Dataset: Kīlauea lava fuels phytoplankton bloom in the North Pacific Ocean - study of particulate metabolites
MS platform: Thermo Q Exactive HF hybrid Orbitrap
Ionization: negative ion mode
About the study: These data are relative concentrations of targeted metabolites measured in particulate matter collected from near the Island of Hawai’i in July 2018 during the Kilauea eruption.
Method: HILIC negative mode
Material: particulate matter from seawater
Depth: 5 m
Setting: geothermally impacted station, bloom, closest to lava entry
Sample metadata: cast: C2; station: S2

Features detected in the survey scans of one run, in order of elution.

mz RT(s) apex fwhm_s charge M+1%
159.8344 4 1.5e5 4 - -
157.8365 4 8.1e4 5 - -
161.8324 4 6.4e4 6 - -
72.0079 5 3.8e5 5 - -
114.0186 5 3.7e5 5 - -
101.0233 5 2.3e5 13 - -
112.0030 5 1.9e5 5 - -
115.0390 5 1.8e5 11 - -
125.0235 5 1.6e5 7 - -
113.0234 5 1.2e5 7 - -
129.0548 5 1.1e5 8 - -
198.0229 5 1.1e5 5 - -
127.0391 5 1.0e5 5 - -
141.0191 5 8.9e4 5 - -
165.0409 5 8.4e4 6 - -
117.0183 8 2.3e5 19 - -
292.8371 9 2.0e5 4 - -
328.0169 9 1.8e5 9 - -
112.9845 9 1.0e5 16 - -
94.9938 9 8.6e4 8 - -
112.9982 10 1.9e5 37 - -
74.9922 10 1.2e5 4 - -
336.7963 10 1.2e5 7 - -
280.2650 10 1.1e5 46 - -
185.0103 10 6.6e4 4 - -
334.7980 11 1.9e5 7 - -
339.7967 11 1.7e5 5 - -
342.7984 11 1.4e5 9 - -
398.7628 11 1.2e5 9 - -
138.9095 11 1.1e5 8 - -
256.0861 11 7.5e4 8 - -
206.1630 11 6.8e4 12 - -
158.0075 12 3.3e5 50 - -
61.0270 12 2.2e5 14 - -
337.7972 12 2.1e5 6 - -
338.7954 12 2.0e5 9 - -
397.7636 12 1.1e5 10 - -
340.7964 13 2.5e5 10 - -
196.9030 13 1.5e5 12 - -
250.1452 14 1.3e5 13 - -
